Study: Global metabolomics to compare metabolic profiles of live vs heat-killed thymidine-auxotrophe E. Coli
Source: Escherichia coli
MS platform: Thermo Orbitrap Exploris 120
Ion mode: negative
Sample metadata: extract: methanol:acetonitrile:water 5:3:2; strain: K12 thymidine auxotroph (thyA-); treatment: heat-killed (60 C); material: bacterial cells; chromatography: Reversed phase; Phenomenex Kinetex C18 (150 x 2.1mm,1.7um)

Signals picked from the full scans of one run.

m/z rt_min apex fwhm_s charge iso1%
703.590 2.18 3.4e5 2 - -
579.411 2.18 2.6e5 1 - -
727.592 2.18 1.8e5 3 - -
407.283 2.18 1.7e5 6 - -
248.080 2.18 1.7e5 2 - -
569.282 2.18 1.6e5 2 - -
417.208 2.18 1.6e5 6 - -
422.150 2.19 4.6e5 10 - -
678.451 2.19 2.0e5 3 - -
612.404 2.19 6.0e5 9 - -
915.547 2.19 4.3e5 2 - -
510.263 2.19 2.2e5 9 - -
528.256 2.19 1.9e5 5 - -
472.257 2.19 1.3e5 2 - -
311.117 2.19 1.2e5 2 - -
618.485 2.20 6.4e5 12 - -
65.015 2.20 4.0e5 2 - -
492.273 2.20 2.9e5 2 - -
848.460 2.20 2.7e5 4 1 48
390.294 2.20 2.4e5 3 - -
325.238 2.20 1.5e5 1 - -
405.286 2.20 4.7e5 5 - -
677.449 2.20 4.7e5 9 - -
874.555 2.20 4.2e5 3 - -
393.312 2.20 3.9e5 5 - -
470.287 2.20 3.1e5 7 - -
237.098 2.20 1.8e5 6 - -
404.292 2.21 5.6e5 9 - -
368.219 2.21 5.2e5 9 - -
597.368 2.21 5.0e5 5 - -
363.185 2.21 4.7e5 5 - -
471.264 2.21 4.4e5 9 - -
345.283 2.21 4.3e5 5 - -
505.375 2.21 4.3e5 4 - -
116.070 2.21 3.1e5 2 - -
409.262 2.21 2.7e5 20 - -
821.546 2.21 2.5e5 6 - -
392.292 2.21 2.3e5 18 - -
703.599 2.21 7.2e5 11 - -
779.590 2.21 4.9e5 8 - -
